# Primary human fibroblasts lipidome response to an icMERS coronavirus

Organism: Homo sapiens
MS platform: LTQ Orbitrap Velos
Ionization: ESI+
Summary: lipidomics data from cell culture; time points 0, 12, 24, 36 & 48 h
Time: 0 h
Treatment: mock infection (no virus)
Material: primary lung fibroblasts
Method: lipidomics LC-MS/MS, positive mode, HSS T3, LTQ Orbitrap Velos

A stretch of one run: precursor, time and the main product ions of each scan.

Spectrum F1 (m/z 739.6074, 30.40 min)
mz,intensity
225.1743,29
326.2509,13
399.3190,65
473.2813,20
567.4893,32
579.2922,14
615.8220,13
634.7029,14
643.5291,29
655.3085,34
665.5244,38
667.3829,14
679.5461,65
681.5149,47
682.5115,16
697.6978,12
701.7264,20
721.7412,100
722.8668,32
723.5056,18
730.7045,22
731.5601,13

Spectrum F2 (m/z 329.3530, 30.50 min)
mz,intensity
93.0880,6
98.9840,100
119.1333,5
132.1175,6
151.0921,5
162.8463,6
174.9921,24
176.9884,8
202.7747,6
226.8864,11
227.2039,6
240.7522,6
244.9323,7
247.1164,7
255.1212,9
264.1810,7
268.2643,16
300.3350,6

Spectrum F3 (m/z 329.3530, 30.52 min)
mz,intensity
99.0279,5
149.0347,5
174.9063,22
176.8506,11
191.1913,7
209.1963,12
210.1101,5
217.0899,8
219.2503,5
251.0587,25
252.9573,100
254.0712,6
268.3206,10
269.0592,9
271.1588,7
273.1892,11
287.1786,10
293.2791,16
301.1367,5
311.2444,18
312.1875,13
319.9254,13

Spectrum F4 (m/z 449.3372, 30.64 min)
mz,intensity
123.0366,4
151.1267,7
163.1305,4
165.1084,3
209.1880,4
285.3102,3
291.2337,4
319.3582,4
327.4054,7
336.3837,4
364.2519,9
376.1595,23
390.4678,6
393.3288,8
404.3375,4
431.4329,100
433.3716,7
438.3098,5
440.9949,5

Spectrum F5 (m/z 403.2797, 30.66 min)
mz,intensity
136.9525,12
329.2942,100
335.4176,6
347.3554,4
385.4133,35
386.4258,6

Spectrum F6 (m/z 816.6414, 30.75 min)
mz,intensity
97.1011,5
111.1169,4
117.0905,7
131.0705,3
133.0860,77
175.0962,3
177.1121,22
184.0735,100
185.0767,11
221.1379,3

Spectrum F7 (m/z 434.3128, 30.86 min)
mz,intensity
197.1092,4
206.1475,3
209.0125,6
320.9403,5
321.9038,4
323.0049,10
325.0232,6
345.8571,4
360.4201,4
376.1925,16
377.3323,18
378.2299,100
379.3418,8
381.7067,5
389.1703,6
398.4498,4
416.2994,44
417.3746,27
425.3879,3
426.4101,5

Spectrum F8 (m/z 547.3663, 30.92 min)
mz,intensity
341.3164,10
378.3804,9
385.4440,15
428.4340,17
431.4928,15
435.9789,8
443.3712,9
449.3833,12
457.2129,14
461.5060,10
462.2737,11
487.8350,15
488.5855,12
489.5126,24
501.8332,9
511.5245,8
515.5988,14
517.5494,11
525.8536,10
528.8669,37
529.6384,100
530.5062,59

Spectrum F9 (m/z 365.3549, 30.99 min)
mz,intensity
109.0168,4
121.1027,4
123.0691,4
137.1158,5
155.0347,4
183.1447,5
189.1515,4
207.0527,5
221.1270,4
237.2674,6
267.2805,8
281.2797,4
289.3098,17
301.2974,7
305.3697,5
307.3642,15
309.1522,5
319.3958,4
323.2731,5
329.3497,41
347.3267,100
348.3656,4

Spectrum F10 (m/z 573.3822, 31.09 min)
mz,intensity
237.2041,7
254.9190,9
325.1583,8
343.2946,14
356.2003,6
363.2582,6
385.4310,6
417.3580,6
427.4857,9
481.0358,9
485.0510,7
486.4077,6
511.9464,6
513.2986,14
515.3673,7
527.4089,15
528.6477,6
529.4933,8
554.8453,17
555.4900,100
556.5607,27
564.5825,10

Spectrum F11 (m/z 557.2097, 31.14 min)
mz,intensity
183.1849,16
339.9947,12
538.6697,5
540.1412,100

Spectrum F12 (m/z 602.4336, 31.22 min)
mz,intensity
284.8510,18
333.9470,18
335.7999,16
399.4460,22
439.4402,16
448.3642,18
455.4381,25
515.3511,84
517.4483,27
525.3635,38
539.8185,41
542.4221,40
544.5247,22
555.5019,50
557.5399,27
560.5006,25
567.5897,22
574.6364,19
584.3999,100
585.4771,84
586.5322,19
592.9052,19

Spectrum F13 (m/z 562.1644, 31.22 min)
mz,intensity
128.9538,4
162.1585,4
173.9840,4
234.0555,3
255.9722,4
270.2417,6
314.1701,4
361.2849,100
362.2883,23
387.4415,3
390.3899,4
399.4881,4
403.2026,12
404.2076,28
405.2121,14
459.2671,8
460.2700,46
461.2710,24
516.3334,19
517.3300,7
530.6249,4
562.1642,18

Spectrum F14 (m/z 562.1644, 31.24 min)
mz,intensity
361.3333,50
362.3304,9
515.5050,10
516.4182,100
517.4125,87
543.4777,4
544.5348,8

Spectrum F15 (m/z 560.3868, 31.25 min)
mz,intensity
403.2038,49
459.2665,100
515.3286,71

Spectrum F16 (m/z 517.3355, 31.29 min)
mz,intensity
347.1407,4
348.1445,12
349.1468,12
403.2036,8
404.2067,56
405.2098,100
460.2693,14
461.2725,55
517.3331,8

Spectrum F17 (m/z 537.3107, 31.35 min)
mz,intensity
128.8437,4
255.0479,4
267.1004,6
281.1156,14
282.1528,29
299.1341,6
309.3636,6
339.3135,6
365.3517,4
399.3256,7
415.3932,10
461.5397,7
477.3928,11
479.4943,18
481.6602,5
493.2300,7
501.5986,5
504.2773,41
505.3688,9
519.4848,86
520.2863,100
529.5862,5

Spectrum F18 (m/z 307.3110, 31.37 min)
mz,intensity
97.0605,7
121.0175,4
122.9562,7
149.0438,21
163.0899,4
181.1531,6
191.2318,7
219.1939,6
230.9458,7
233.0490,6
235.1508,4
235.8993,6
246.9219,11
248.1161,5
249.2741,14
251.1527,9
264.0290,4
266.0426,4
275.1263,4
280.0618,3
289.1996,100
290.2567,21

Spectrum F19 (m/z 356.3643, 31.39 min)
mz,intensity
90.0580,85
165.1484,21
170.1750,32
189.0894,24
254.2713,30
258.1035,21
267.2223,28
268.2593,100
270.8331,61
272.1805,17
274.2202,36
277.2349,17
281.1420,24
296.1695,58
297.2700,44
298.1683,52
311.3294,18
322.2913,36
326.1840,45
327.2493,26
329.2080,24
331.0443,17

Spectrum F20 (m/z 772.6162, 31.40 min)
mz,intensity
97.1005,7
111.1165,5
117.0910,12
131.0701,6
133.0860,100
175.0972,3
177.1122,33
184.0736,69
221.1382,5

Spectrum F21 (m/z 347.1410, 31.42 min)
mz,intensity
197.0364,31
291.0781,100
347.1409,28

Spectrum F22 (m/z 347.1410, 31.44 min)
mz,intensity
118.0641,3
122.9949,3
137.1746,4
139.0278,4
147.0817,3
149.1885,11
151.1359,15
203.1627,5
217.2701,7
233.2627,3
261.7863,4
263.0929,9
273.1875,8
289.3167,10
291.1602,100
292.0268,8
301.2202,8
304.0978,5
319.3071,8
329.3831,79

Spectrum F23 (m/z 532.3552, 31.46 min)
mz,intensity
277.2950,8
318.2124,6
401.3993,5
406.4068,6
437.4156,5
447.0783,30
448.0035,7
450.2285,15
469.3578,13
472.5383,10
473.3122,24
474.4092,11
475.2280,19
476.3149,54
487.1873,8
490.2965,11
496.0771,5
497.3585,18
500.5744,9
507.0067,8
514.4564,52
515.4255,100

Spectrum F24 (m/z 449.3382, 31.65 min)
mz,intensity
165.1287,5
193.2157,5
237.2156,11
247.2920,5
307.2334,6
319.3873,6
327.3618,5
329.2299,7
336.3959,16
364.2931,6
373.4126,5
376.3647,8
386.3531,6
391.3653,43
403.7349,8
404.4398,12
406.3319,6
407.3610,11
408.2430,11
421.4902,5
431.4729,100
432.4635,13

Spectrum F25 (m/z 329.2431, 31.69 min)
mz,intensity
111.0838,4
165.1196,5
174.9634,10
176.9330,5
181.0269,7
185.8792,4
189.1064,4
209.0527,5
219.1343,8
223.2585,4
245.1736,3
251.0021,34
252.9648,100
255.2399,8
269.2232,12
270.2615,6
271.1577,8
273.1396,11
283.2321,5
298.3500,10
311.2267,44
312.3302,13

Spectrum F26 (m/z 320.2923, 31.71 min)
mz,intensity
81.1131,10
95.0783,10
108.1250,11
109.0525,9
110.9824,9
123.1547,6
139.0190,7
143.9957,8
163.0505,10
179.1511,7
182.1012,8
184.8751,9
202.2110,7
222.1665,14
249.2766,10
260.1281,25
263.2184,10
275.2656,19
287.0110,7
288.3376,26
302.3775,100
303.3141,29

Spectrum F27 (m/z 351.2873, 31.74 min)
mz,intensity
95.0707,4
111.0001,5
123.1156,8
137.0932,6
151.0522,8
159.0223,3
165.0789,9
183.1873,5
189.1664,3
191.1176,4
207.1868,7
225.2163,9
227.2057,3
238.2430,4
239.2370,3
249.2771,4
277.3221,6
305.3213,15
315.3914,12
333.3412,100

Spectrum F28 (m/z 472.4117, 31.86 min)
mz,intensity
166.0302,5
251.2447,5
252.2565,5
264.2675,8
329.3170,27
332.3643,6
345.2666,60
346.3176,100
351.3492,6
387.2493,14
388.1529,8
403.3590,7
409.4263,22
412.3358,16
413.7789,14
414.4521,16
417.3745,16
426.7016,6
427.4864,14
437.3201,16
454.5266,43
455.4261,45

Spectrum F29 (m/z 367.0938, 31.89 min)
mz,intensity
123.1313,6
139.0776,5
163.1884,4
167.0692,4
205.2621,7
282.3156,3
307.2153,18
308.3218,10
309.0553,100
311.2750,8
340.0280,31
349.3936,73
350.3948,5

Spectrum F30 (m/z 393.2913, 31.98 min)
mz,intensity
71.1051,18
113.0486,31
114.1151,19
115.1444,4
123.1289,3
149.0007,79
150.0068,82
150.9807,49
166.9831,16
168.0000,15
169.0302,17
261.2878,5
262.2191,12
263.1714,15
279.1871,17
280.1706,75
281.1787,100
337.2454,4
375.4011,35
376.3652,34

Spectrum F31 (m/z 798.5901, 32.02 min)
mz,intensity
184.1428,26
374.2914,8
379.2820,11
413.3405,9
490.2611,19
491.2957,10
492.5553,17
496.1784,9
513.3993,11
514.4103,12
591.7330,58
592.3460,24
613.6537,16
631.4316,15
634.6887,9
713.6293,15
714.6245,36
739.6533,100
740.6252,13
762.8292,11
780.9213,45
781.7959,18

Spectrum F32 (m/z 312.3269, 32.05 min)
mz,intensity
96.9213,5
140.9721,8
155.0969,13
169.0909,6
169.9911,8
179.0772,6
192.1587,6
193.0676,11
214.1316,5
220.2123,6
226.2207,8
233.2917,17
238.2310,18
240.2520,21
249.2513,12
253.2707,8
257.2874,9
270.2048,7
276.2885,33
280.3084,5
294.3198,100
295.2762,55

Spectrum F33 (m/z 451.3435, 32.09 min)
mz,intensity
137.1181,4
165.1398,5
183.1102,10
193.1195,4
225.0833,4
283.2210,6
319.2735,5
329.4072,7
335.3307,3
369.3538,4
375.4185,5
391.3844,24
392.3312,22
405.4409,4
406.3268,9
407.6654,5
410.3269,9
415.4671,6
417.3170,4
419.4182,9
433.4084,100
434.2958,12

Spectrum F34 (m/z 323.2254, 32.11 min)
mz,intensity
109.0155,12
123.1479,7
137.0604,6
151.1360,7
153.1879,5
155.0801,10
165.1911,7
169.1429,5
193.2024,4
209.0469,6
223.2409,6
225.2812,6
236.1996,3
239.2089,11
263.2971,6
265.2824,19
266.0998,4
277.2743,9
281.2379,6
287.3362,8
305.2453,100
306.0626,6

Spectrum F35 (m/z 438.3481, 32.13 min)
mz,intensity
392.4091,22
393.4291,100
420.5113,20
421.3841,19

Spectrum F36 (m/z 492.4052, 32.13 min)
mz,intensity
111.9049,6
121.9575,5
175.7935,6
224.9791,100
362.1865,6
404.0681,7
407.2183,11
436.8767,6
488.2287,8
490.2287,25

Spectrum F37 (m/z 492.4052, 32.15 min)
mz,intensity
122.9297,5
182.1149,5
206.9494,5
207.9921,5
226.1919,4
319.2758,4
325.3866,4
371.3557,7
375.4565,9
402.4493,6
407.2902,23
412.4516,4
429.3707,10
432.4760,12
433.4139,6
434.8625,6
447.3632,31
448.4869,13
456.3162,5
457.3946,6
474.5175,100
475.4546,21

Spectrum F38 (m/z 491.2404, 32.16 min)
mz,intensity
207.9748,3
208.9843,5
223.9782,12
224.9790,100
487.2083,6
489.2238,19
491.2399,27

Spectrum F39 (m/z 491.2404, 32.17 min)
mz,intensity
184.9144,7
206.9840,15
257.1179,5
273.0943,8
289.1249,7
329.1815,10
375.4197,9
391.4107,5
417.3982,7
431.3159,17
433.3727,9
434.2572,7
435.4076,9
445.4323,5
446.4318,8
455.4103,19
456.4131,6
459.2627,13
461.4916,12
473.4305,100
474.4434,48
483.0807,7

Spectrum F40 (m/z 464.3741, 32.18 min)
mz,intensity
122.9801,8
138.0005,24
138.9990,38
140.9912,14
162.0003,8
164.0071,98
165.0022,35
178.0269,6
179.0271,31
180.0255,100
181.0335,65
197.0373,3
406.2479,11
464.3757,11

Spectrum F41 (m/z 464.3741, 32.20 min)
mz,intensity
122.9885,3
136.9704,4
138.9850,27
155.9957,4
162.0933,5
162.8957,4
163.9820,44
179.0852,21
179.9929,100
181.0813,25
329.3831,6
330.3982,4
391.4109,8
405.3089,20
406.3687,11
407.4002,17
422.4817,4
446.4152,46
447.3972,35
455.9102,5

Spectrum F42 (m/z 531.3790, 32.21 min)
mz,intensity
209.1306,5
213.0318,3
269.0955,3
292.2024,68
293.2058,14
307.1102,6
363.1485,23
363.1629,23
419.1984,100
446.3761,3
447.3565,5
456.3590,10
457.3640,5
475.2615,29
512.4205,22
513.4247,10
516.4015,6

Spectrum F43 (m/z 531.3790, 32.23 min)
mz,intensity
292.2274,8
419.2795,12
475.3697,100
512.6132,7
513.5437,8
514.6274,3
516.5814,3

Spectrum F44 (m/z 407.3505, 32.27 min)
mz,intensity
111.0260,12
123.1168,8
165.1754,6
182.9284,14
238.9162,8
249.2183,6
267.2577,6
277.1533,25
295.1284,97
305.3354,6
309.2350,8
345.3612,7
347.2381,56
348.3367,17
349.3482,15
351.2999,9
361.3764,8
363.2562,6
366.3635,6
371.3305,8
389.3682,100
398.9301,6

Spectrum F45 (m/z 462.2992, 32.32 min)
mz,intensity
120.9819,8
137.0009,31
138.9927,15
162.0089,87
163.0041,25
178.0275,100
179.0355,53

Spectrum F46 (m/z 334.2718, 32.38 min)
mz,intensity
83.0538,12
89.0149,12
96.0583,9
110.9695,37
125.0164,12
138.9567,15
139.9632,20
152.1894,29
154.1962,7
178.1074,8
199.1516,12
203.2032,16
218.0388,13
250.1260,12
271.0509,8
274.1965,12
276.3440,9
288.3083,17
289.1920,21
302.7646,11
316.3304,100
317.2999,21

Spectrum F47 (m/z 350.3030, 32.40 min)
mz,intensity
320.2922,100
350.3073,77

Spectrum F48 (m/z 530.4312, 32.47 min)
mz,intensity
140.0690,31
209.0496,12
292.2855,95
327.2733,9
381.3583,8
383.3417,6
413.3934,99
445.3859,35
446.4649,10
447.4676,29
456.5279,15
467.4930,7
470.1183,15
471.3983,13
472.4612,8
473.3485,7
474.3947,6
477.9090,6
494.3285,5
512.4451,100
513.5495,47
521.8876,7

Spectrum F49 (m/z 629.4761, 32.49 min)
mz,intensity
344.7100,18
355.3626,30
356.3569,29
383.4014,17
398.4582,19
453.5072,32
454.4441,89
518.5451,19
530.7410,57
535.7144,17
545.3855,23
566.7178,23
568.4404,19
569.4922,50
570.7069,28
571.6807,58
587.6907,20
591.1559,30
605.2780,22
611.7028,100
612.5762,84
613.5700,31

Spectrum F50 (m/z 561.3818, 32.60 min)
mz,intensity
211.0727,8
313.1083,6
361.3142,10
401.3296,7
417.9359,8
432.5057,7
441.4285,9
445.2878,9
459.5305,10
473.3713,10
477.3289,8
485.5079,8
501.3314,53
502.4059,10
503.4661,25
505.4410,27
516.5147,31
525.2552,23
533.8090,18
542.6065,14
543.4935,100
544.7568,16

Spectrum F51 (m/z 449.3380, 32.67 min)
mz,intensity
123.1562,7
151.1621,5
179.1305,5
181.1743,5
205.2171,3
229.2138,3
268.3271,6
309.2592,4
347.3795,3
365.0940,6
375.2423,5
389.4150,28
391.4539,11
393.1080,6
404.2567,6
405.4972,4
408.4102,3
419.2730,3
431.4542,100
432.4783,9

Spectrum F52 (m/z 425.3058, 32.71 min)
mz,intensity
211.1863,4
219.0626,3
267.2142,4
301.3278,5
313.1850,8
323.3833,7
325.2649,4
341.2687,39
365.4073,4
369.2623,100
370.3768,7
397.3002,4
406.6683,4
407.4100,24
408.4106,19

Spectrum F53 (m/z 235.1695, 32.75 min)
mz,intensity
118.0602,100
123.1011,4
135.0989,6
137.0558,6
161.1454,6
163.1778,3
165.0787,5
177.1839,9
180.0472,6
193.1325,4
207.2563,13
217.2619,49

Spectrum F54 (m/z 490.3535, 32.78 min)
mz,intensity
120.9890,3
151.1430,8
219.1724,4
230.1285,3
273.2006,4
319.3611,3
329.2857,20
347.3130,5
405.4385,5
406.3402,5
430.3435,5
431.8334,6
434.3841,3
436.6535,4
455.4540,16
471.7768,9
472.5500,38
473.4251,100
481.1581,7

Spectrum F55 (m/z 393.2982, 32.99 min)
mz,intensity
71.0649,13
113.1314,14
114.1548,9
123.0261,6
148.9211,29
150.0041,27
151.0607,34
167.1007,9
168.0705,8
191.2360,6
249.3149,5
263.2143,10
277.2080,6
279.2108,7
280.2728,21
281.1778,64
287.2876,6
327.4046,6
333.3676,9
335.3730,63
375.3885,100
376.2982,82

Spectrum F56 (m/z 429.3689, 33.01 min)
mz,intensity
191.0446,7
223.1415,7
271.1493,11
303.2278,14
309.3291,6
311.3385,22
317.2002,12
318.8989,59
341.0963,44
345.0711,9
358.9834,21
369.0980,12
371.1001,22
373.2873,17
386.0775,13
387.2420,7
388.3903,14
401.4669,8
402.1057,8
404.2970,12
411.3317,100
412.4127,10

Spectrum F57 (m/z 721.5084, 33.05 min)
mz,intensity
184.0852,100
420.6924,12
464.1978,12
465.4993,28
489.8776,16
533.3715,21
536.7120,16
561.5452,11
574.7245,14
582.1865,14
597.6785,32
602.1696,23
606.7615,12
644.7458,18
661.4647,60
663.6789,28
664.3578,11
677.3886,37
679.6981,14
686.8414,25
703.7989,38
704.9818,27

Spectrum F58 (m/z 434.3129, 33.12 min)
mz,intensity
90.8803,13
91.1239,12
91.9884,14
98.9841,100
104.1029,12
170.8290,15
178.9285,16
200.0858,14
210.9502,32
211.2480,14

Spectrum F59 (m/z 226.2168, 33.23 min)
mz,intensity
93.9930,7
95.0836,3
128.9341,28
138.0521,10
141.1295,13
142.1651,9
149.1148,8
150.0715,6
153.1792,14
155.1767,5
165.9822,54
167.9490,100
169.1403,25
170.2078,7
180.1938,25
198.2406,24
208.1674,54
209.0433,50
211.8832,6

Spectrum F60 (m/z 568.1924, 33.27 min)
mz,intensity
281.0659,3
309.2084,4
361.3557,4
371.1116,27
415.1602,4
465.4928,3
482.8886,5
494.1820,5
503.2448,6
505.5558,5
507.5487,13
508.3242,15
510.4073,7
512.5670,4
519.1671,100
522.4812,3
524.6334,4
531.7012,4
533.5410,10
549.6414,6
550.5165,21
551.5345,24

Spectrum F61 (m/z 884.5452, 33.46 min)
mz,intensity
316.2476,20
343.4227,26
417.4897,19
492.6725,41
534.4976,14
543.0756,13
575.9033,13
631.5342,14
642.6233,14
712.6129,21
758.6291,28
765.0822,13
781.1219,15
791.0040,12
797.5969,100
799.4373,46
800.2395,22
824.8304,46
825.8553,68
829.8390,21
846.7092,14
866.6011,65

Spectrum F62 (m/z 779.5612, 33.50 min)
mz,intensity
184.0198,34
354.3088,17
379.3471,22
391.4492,25
432.9685,19
451.2916,17
514.2084,28
520.4592,26
575.5587,28
589.7463,23
601.4644,23
648.4159,17
654.7972,63
655.8034,100
661.4360,35
667.6921,26
695.3222,24
719.6056,25
720.5079,75
721.7492,71
735.5806,28
762.0496,21

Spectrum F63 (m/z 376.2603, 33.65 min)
mz,intensity
105.0811,7
137.1801,7
207.1013,7
234.1837,7
235.2627,7
261.0934,8
271.1684,11
274.0711,19
289.1168,17
290.9969,16
292.1589,17
293.2700,17
299.3148,30
302.2493,29
313.3586,9
316.0498,27
319.1820,37
333.9339,15
341.2253,46
358.3104,100
359.3020,49
367.6982,17
